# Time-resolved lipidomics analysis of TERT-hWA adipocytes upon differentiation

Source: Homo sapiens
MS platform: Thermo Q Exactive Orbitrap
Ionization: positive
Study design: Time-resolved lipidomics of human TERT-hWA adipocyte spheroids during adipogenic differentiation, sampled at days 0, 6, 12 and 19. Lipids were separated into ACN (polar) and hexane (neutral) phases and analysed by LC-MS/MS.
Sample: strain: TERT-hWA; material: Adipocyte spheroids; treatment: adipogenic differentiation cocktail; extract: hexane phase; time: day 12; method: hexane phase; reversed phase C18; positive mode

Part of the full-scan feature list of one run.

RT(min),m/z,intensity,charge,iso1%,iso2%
19.52,920.703,2.9e5,-,-,-
19.52,935.650,2.5e5,-,-,-
19.52,794.846,2.3e5,-,-,-
19.52,573.487,1.8e5,-,-,-
19.57,846.822,3.7e5,-,-,-
19.57,495.440,1.6e5,-,-,-
19.57,1003.649,1.6e5,-,-,-
19.57,556.494,1.6e5,-,-,-
19.57,585.527,1.2e5,-,-,-
19.62,910.786,3.4e5,-,-,-
19.62,291.253,1.9e5,-,-,-
19.62,411.172,8.6e4,-,-,-
19.62,422.291,6.0e4,-,-,-
19.66,582.510,3.5e5,-,-,-
19.66,869.689,3.4e5,-,-,-
19.66,789.636,2.4e5,1,51,-
19.66,817.659,2.2e5,-,-,-
19.66,868.737,1.6e5,-,-,-
19.66,469.393,8.3e4,-,-,-
19.66,284.267,6.7e4,-,-,-
19.70,881.697,2.0e5,1,56,-
19.70,265.216,9.6e4,-,-,-
19.70,957.868,9.6e4,-,-,-
19.70,366.264,6.9e4,-,-,-
19.70,363.929,6.7e4,-,-,-
19.75,943.716,2.4e5,1,76,53
19.75,778.732,1.7e5,1,59,-
19.75,807.730,1.5e5,-,-,-
19.75,558.858,8.5e4,-,-,-
19.75,557.446,7.6e4,-,-,-
19.75,260.194,6.5e4,-,-,-
19.75,462.147,6.4e4,-,-,-
19.84,284.910,2.0e5,3,40,-
19.84,447.904,1.6e5,-,-,-
19.84,907.699,1.5e5,-,-,-
19.84,760.821,1.4e5,-,-,-
19.84,982.878,1.1e5,-,-,-
19.84,771.650,1.0e5,-,-,-
19.84,687.200,9.0e4,-,-,-
19.84,416.373,8.9e4,-,-,-
19.84,380.280,8.3e4,-,-,-
19.84,305.252,8.0e4,-,-,-
19.84,626.843,7.6e4,-,-,-
19.84,261.131,7.1e4,-,-,-
19.84,780.706,7.1e4,-,-,-
19.88,383.204,2.2e5,-,-,-
19.88,692.835,2.2e5,-,-,-
19.88,422.882,1.4e5,-,-,-
19.88,576.535,1.4e5,-,-,-
19.88,478.843,1.2e5,-,-,-
19.88,614.819,1.0e5,-,-,-
19.88,787.678,1.0e5,-,-,-
19.88,480.841,8.6e4,-,-,-
19.88,813.639,8.3e4,-,-,-
19.88,274.881,8.2e4,-,-,-
19.88,750.795,8.1e4,-,-,-
19.88,475.414,8.0e4,-,-,-
19.88,378.900,7.6e4,-,-,-
19.88,414.183,6.6e4,-,-,-
19.88,320.315,5.5e4,-,-,-
19.93,284.961,4.0e5,-,-,-
19.93,286.958,3.8e5,-,-,-
19.93,823.680,3.6e5,1,58,-
19.93,955.772,2.9e5,1,56,-
19.93,492.405,2.8e5,1,37,-
19.93,556.860,2.8e5,-,-,-
19.93,634.877,2.4e5,-,-,-
19.93,891.740,2.0e5,1,64,-
19.93,917.698,1.8e5,1,52,-
19.93,410.856,1.6e5,-,-,-
19.93,379.916,1.6e5,-,-,-
19.93,354.894,1.5e5,-,-,-
19.93,464.373,1.4e5,-,-,-
19.93,288.955,1.3e5,-,-,-
19.93,515.891,1.2e5,-,-,-
19.93,490.869,1.2e5,-,-,-
19.93,342.869,1.2e5,-,-,-
19.93,429.240,1.0e5,-,-,-
19.93,682.808,1.0e5,-,-,-
19.93,437.875,1.0e5,-,-,-
19.93,560.423,9.9e4,-,-,-
19.93,270.279,9.2e4,-,-,-
19.93,428.198,8.5e4,-,-,-
19.93,971.744,8.3e4,-,-,-
19.93,573.851,7.0e4,-,-,-
19.93,374.063,6.9e4,-,-,-
19.93,646.459,6.6e4,-,-,-
19.93,505.863,6.6e4,-,-,-
19.97,488.872,3.9e5,-,-,-
19.97,259.190,3.7e5,-,-,-
19.97,829.667,3.6e5,1,59,-
19.97,324.217,2.8e5,-,-,-
19.97,624.848,2.3e5,-,-,-
19.97,335.125,2.3e5,-,-,-
19.97,358.201,1.8e5,-,-,-
19.97,299.110,1.5e5,-,-,-
19.97,311.929,1.3e5,-,-,-
19.97,546.830,1.3e5,-,-,-
19.97,956.865,1.3e5,-,-,-
19.97,412.853,1.1e5,-,-,-
19.97,420.319,1.0e5,-,-,-
19.97,292.284,1.0e5,-,-,-
19.97,309.204,9.7e4,-,-,-
19.97,369.887,9.7e4,-,-,-
19.97,344.866,8.7e4,-,-,-
19.97,358.250,8.7e4,-,-,-
19.97,372.066,8.5e4,-,-,-
19.97,942.848,8.3e4,-,-,-
19.97,552.196,8.2e4,-,-,-
19.97,386.151,7.8e4,-,-,-
19.97,828.806,7.7e4,-,-,-
19.97,708.510,7.7e4,-,-,-
19.97,255.058,7.4e4,-,-,-
19.97,352.248,7.3e4,-,-,-
19.97,263.081,7.0e4,-,-,-
19.97,286.907,6.9e4,-,-,-
19.97,340.929,6.4e4,-,-,-
20.02,945.731,3.8e5,1,71,-
20.02,267.172,2.3e5,-,-,-
20.02,764.573,2.2e5,1,53,-
20.02,702.865,1.9e5,-,-,-
20.02,414.313,1.2e5,-,-,-
20.02,770.850,1.2e5,-,-,-
20.02,319.224,1.0e5,-,-,-
20.02,700.255,9.5e4,-,-,-
20.02,648.461,9.2e4,-,-,-
20.02,315.253,9.2e4,-,-,-
20.02,370.128,8.1e4,-,-,-
20.02,283.190,7.7e4,-,-,-
20.02,335.221,7.6e4,-,-,-
20.02,431.917,7.5e4,-,-,-
20.02,381.340,5.7e4,-,-,-
20.06,953.833,3.0e5,1,45,-
20.06,300.202,1.4e5,-,-,-
20.06,1130.811,1.2e5,1,61,-
20.06,314.196,1.0e5,-,-,-
20.06,433.332,1.0e5,-,-,-
20.06,1128.798,9.9e4,-,-,-
20.06,363.252,9.0e4,-,-,-
20.06,563.370,8.5e4,-,-,-
20.06,750.558,7.7e4,-,-,-
20.06,284.993,7.7e4,-,-,-
20.10,1015.713,2.6e5,1,73,-
20.10,978.828,1.7e5,-,-,-
20.10,990.873,1.6e5,1,92,-
20.10,976.829,1.3e5,1,95,-
20.10,372.319,1.1e5,-,-,-
20.10,460.306,6.2e4,-,-,-
20.15,603.534,3.3e5,1,45,-
20.15,857.761,3.0e5,-,-,-
20.15,875.903,3.0e5,-,-,-
20.15,875.674,2.8e5,-,-,-
20.15,937.700,2.6e5,-,-,-
20.15,1083.700,2.0e5,-,-,-
20.15,964.721,2.0e5,-,-,-
20.15,1073.674,1.3e5,-,-,-
20.15,907.758,1.2e5,-,-,-
20.15,443.334,7.9e4,-,-,-
20.19,938.819,9.5e4,1,80,-
20.24,938.703,2.6e5,1,76,-
20.24,409.372,1.2e5,-,-,-
20.28,953.817,2.6e5,-,-,-
20.28,260.186,1.6e5,-,-,-
20.28,283.226,9.8e4,-,-,-
20.28,304.300,9.3e4,-,-,-
20.28,377.326,8.9e4,-,-,-
20.28,513.419,8.5e4,-,-,-
20.33,551.493,3.4e5,-,-,-
20.33,308.280,2.9e5,-,-,-
20.33,570.458,2.9e5,1,33,-
20.33,791.692,1.1e5,-,-,-
20.33,422.290,9.7e4,-,-,-
20.37,964.856,4.4e5,1,57,-
20.37,848.952,3.9e5,-,-,-
20.37,849.567,3.0e5,-,-,-
20.37,1047.657,1.9e5,-,-,-
20.37,849.091,1.7e5,-,-,-
20.37,848.519,1.7e5,-,-,-
20.37,527.436,1.3e5,-,-,-
20.37,271.152,7.7e4,-,-,-
20.37,293.211,7.4e4,-,-,-
20.37,400.233,7.1e4,-,-,-
20.42,570.547,4.2e5,1,48,-
20.42,872.703,2.3e5,-,-,-
20.42,313.366,1.8e5,-,-,-
20.42,453.398,1.0e5,-,-,-
20.42,284.267,8.6e4,-,-,-
20.46,361.222,3.8e5,-,-,-
20.46,913.891,2.6e5,-,-,-
20.46,319.284,7.8e4,-,-,-
20.50,822.973,2.3e5,-,-,-
20.50,364.342,2.3e5,-,-,-
20.50,556.443,2.1e5,-,-,-
20.50,614.485,2.0e5,-,-,-
20.50,379.252,9.8e4,-,-,-
20.50,295.211,9.4e4,-,-,-
20.55,938.837,3.1e5,-,-,-
20.55,1021.641,1.7e5,-,-,-
20.55,953.656,1.6e5,-,-,-
20.55,893.794,1.4e5,-,-,-
20.59,1031.674,3.7e5,-,-,-
20.59,822.905,3.6e5,-,-,-
20.59,822.584,2.8e5,-,-,-
20.59,730.584,2.4e5,1,62,-
20.59,562.366,2.2e5,1,49,-
20.59,1099.661,2.1e5,-,-,-
20.59,333.300,1.1e5,-,-,-
20.59,290.284,8.2e4,-,-,-
20.64,610.541,2.4e5,1,53,-
20.64,758.223,2.0e5,-,-,-
20.64,309.227,1.7e5,-,-,-
20.64,584.474,1.6e5,-,-,-
20.64,845.741,1.4e5,-,-,-
20.64,658.511,1.1e5,-,-,-
20.64,326.254,1.0e5,-,-,-
20.64,469.394,1.0e5,-,-,-
20.64,612.555,9.3e4,-,-,-
20.64,300.217,7.5e4,-,-,-
20.68,350.327,3.9e5,-,-,-
20.68,313.274,1.9e5,-,-,-
20.68,253.216,1.1e5,-,-,-
20.68,385.775,7.5e4,-,-,-
20.72,584.525,4.1e5,1,48,-
20.72,866.814,3.3e5,1,50,-
20.72,328.358,1.3e5,-,-,-
20.72,306.243,1.1e5,-,-,-
20.72,271.227,9.8e4,-,-,-
20.72,513.419,9.1e4,-,-,-
20.77,859.652,1.4e5,-,-,-
20.77,299.258,1.0e5,-,-,-
20.77,377.326,8.6e4,-,-,-
20.77,613.183,7.6e4,-,-,-
20.81,893.758,2.9e5,1,72,23
20.81,978.847,1.6e5,1,71,-
20.86,947.747,1.9e5,1,56,-
20.86,811.717,1.1e5,-,-,-
20.86,344.104,7.4e4,-,-,-
20.86,626.236,7.0e4,-,-,-
20.86,251.128,6.9e4,-,-,-
20.90,883.715,3.6e5,1,68,33
20.90,839.711,1.0e5,-,-,-
20.90,480.841,8.9e4,-,-,-
20.90,264.928,5.6e4,-,-,-
20.95,799.679,4.3e5,1,60,-
20.95,841.668,2.9e5,1,65,-
20.95,815.711,2.5e5,1,57,-
20.95,780.744,1.7e5,1,53,-
20.95,576.535,1.3e5,-,-,-
20.95,437.875,1.1e5,-,-,-
20.95,372.066,9.0e4,-,-,-
20.95,815.653,8.5e4,-,-,-
20.95,374.063,7.5e4,-,-,-
20.95,651.867,6.8e4,-,-,-
20.99,335.125,2.5e5,-,-,-
20.99,344.866,9.0e4,-,-,-
20.99,867.682,8.9e4,-,-,-
20.99,274.881,8.3e4,-,-,-
20.99,548.828,7.4e4,-,-,-
20.99,283.227,7.0e4,-,-,-
20.99,406.280,6.9e4,-,-,-
20.99,448.351,6.2e4,-,-,-
20.99,363.930,6.1e4,-,-,-
20.99,446.888,5.8e4,-,-,-
21.04,857.700,3.0e5,1,57,-
21.04,414.270,2.4e5,-,-,-
21.04,692.836,2.0e5,-,-,-
21.04,940.832,1.9e5,1,67,-
21.04,957.789,1.1e5,-,-,-
21.04,682.806,1.1e5,-,-,-
21.04,429.240,9.0e4,-,-,-
21.04,255.058,8.4e4,-,-,-
21.04,411.172,8.3e4,-,-,-
21.04,352.248,8.1e4,-,-,-
21.04,573.850,7.6e4,-,-,-
21.04,338.269,7.1e4,-,-,-
21.04,644.495,7.0e4,-,-,-
21.04,559.517,6.6e4,-,-,-
21.08,770.852,1.4e5,-,-,-
21.08,369.888,9.7e4,-,-,-
21.08,505.863,8.9e4,-,-,-
21.08,380.279,7.7e4,-,-,-
21.08,286.907,7.7e4,-,-,-
21.08,750.795,6.9e4,-,-,-
21.08,284.993,6.9e4,-,-,-
21.08,422.326,6.3e4,-,-,-
21.12,933.788,3.5e5,1,71,-
21.12,972.896,2.9e5,1,64,-
21.12,975.759,2.8e5,1,70,-
21.12,944.863,2.5e5,1,52,-
21.12,310.223,1.3e5,-,-,-
21.12,366.264,8.7e4,-,-,-
21.12,313.236,7.1e4,-,-,-
21.12,332.279,7.0e4,-,-,-
21.12,470.246,6.2e4,-,-,-
21.12,261.110,5.7e4,-,-,-
21.17,902.910,3.2e5,1,62,-
21.17,441.788,8.8e4,-,-,-
21.17,919.773,8.6e4,-,-,-
21.17,858.792,8.1e4,-,-,-
21.17,399.308,7.7e4,-,-,-
21.17,328.248,7.5e4,-,-,-
21.17,416.373,7.2e4,-,-,-
21.21,902.890,2.7e5,-,-,-
21.21,760.221,9.4e4,-,-,-
21.21,351.330,8.2e4,-,-,-
21.21,320.316,6.6e4,-,-,-
21.21,362.759,5.8e4,-,-,-
21.21,901.736,5.5e4,-,-,-
21.21,389.346,5.3e4,-,-,-
21.26,295.211,8.4e4,-,-,-
21.26,886.778,7.4e4,-,-,-
21.26,388.254,6.9e4,-,-,-
21.30,1007.705,1.2e5,-,-,-
21.35,939.714,4.3e5,1,77,53
21.35,859.775,4.2e5,-,-,-
21.35,1017.732,3.7e5,1,57,-
21.35,1085.720,3.0e5,1,62,31
21.35,966.735,2.6e5,1,52,-
21.35,992.888,2.1e5,1,84,-
21.35,980.852,1.9e5,1,61,-
21.35,1153.704,1.4e5,1,88,-
21.35,296.207,9.1e4,-,-,-
21.35,1143.680,8.6e4,1,106,-
21.39,876.662,3.0e5,-,-,-
21.39,876.967,1.6e5,-,-,-
21.44,832.777,2.2e5,-,-,-
21.44,1075.687,1.3e5,1,85,-
21.44,284.222,8.0e4,-,-,-
21.44,267.232,7.3e4,-,-,-
21.44,368.264,6.7e4,-,-,-
21.44,368.425,6.5e4,-,-,-
21.44,362.226,6.5e4,-,-,-
21.48,255.196,1.3e5,-,-,-
21.48,754.337,5.9e4,-,-,-
21.52,881.826,3.6e5,-,-,-
21.52,860.808,1.6e5,1,86,-
21.52,293.197,1.5e5,-,-,-
21.52,1049.675,1.3e5,-,-,-
21.52,583.378,9.4e4,-,-,-
21.52,989.835,7.3e4,-,-,-
21.57,913.700,3.7e5,1,64,45
21.57,833.760,3.6e5,-,-,-
21.57,991.716,3.2e5,1,66,-
21.57,1059.705,2.5e5,1,82,-
21.57,966.870,2.5e5,1,56,-
21.57,851.632,1.3e5,-,-,-
21.57,855.673,1.1e5,-,-,-
21.61,850.654,3.1e5,1,56,-
21.61,850.944,1.4e5,-,-,-
21.61,1127.692,1.3e5,-,-,-
21.61,352.306,1.1e5,-,-,-
21.66,269.211,1.8e5,-,-,-
21.66,855.827,1.2e5,-,-,-
21.66,462.147,1.0e5,-,-,-
21.66,838.838,7.5e4,-,-,-
21.66,261.242,7.0e4,-,-,-
21.70,933.789,2.6e5,-,-,-
21.70,942.848,1.3e5,1,76,-
21.70,612.557,1.1e5,-,-,-
21.70,434.780,5.3e4,-,-,-
21.75,439.383,1.5e5,-,-,-
21.75,921.790,9.5e4,1,92,-
21.75,959.802,6.3e4,-,-,-
21.79,839.747,1.6e5,1,56,-
21.79,283.227,7.5e4,-,-,-
21.83,887.685,1.4e5,-,-,-
21.83,965.698,1.3e5,-,-,-
21.83,560.424,9.7e4,-,-,-
21.83,940.855,9.2e4,-,-,-
21.83,963.821,8.0e4,-,-,-
21.83,911.745,7.9e4,-,-,-
21.83,385.776,7.5e4,-,-,-
21.83,414.183,7.0e4,-,-,-
21.83,381.341,6.7e4,-,-,-
21.83,298.246,6.2e4,-,-,-
21.88,895.772,4.3e5,1,75,21
21.88,867.741,1.0e5,-,-,-
21.88,261.131,9.3e4,-,-,-
21.92,760.823,1.6e5,-,-,-
21.92,332.280,9.0e4,-,-,-
21.92,443.334,7.1e4,-,-,-
21.92,325.220,5.9e4,-,-,-
21.97,363.930,8.5e4,-,-,-
21.97,450.358,7.7e4,-,-,-
22.01,808.777,4.0e5,1,60,-
22.01,843.741,2.7e5,1,65,-
22.01,813.732,1.8e5,1,54,-
22.01,358.201,1.6e5,-,-,-
22.01,646.460,5.7e4,-,-,-
22.01,499.905,5.4e4,-,-,-
22.06,951.779,3.1e5,1,70,23
22.06,324.217,3.1e5,-,-,-
22.06,380.279,1.0e5,-,-,-
22.06,322.186,7.4e4,-,-,-
22.06,326.269,5.8e4,-,-,-
22.10,843.684,2.9e5,1,62,-
22.10,255.059,2.0e5,-,-,-
22.10,885.732,1.1e5,-,-,-
22.10,351.099,9.1e4,-,-,-
22.10,366.264,8.5e4,-,-,-
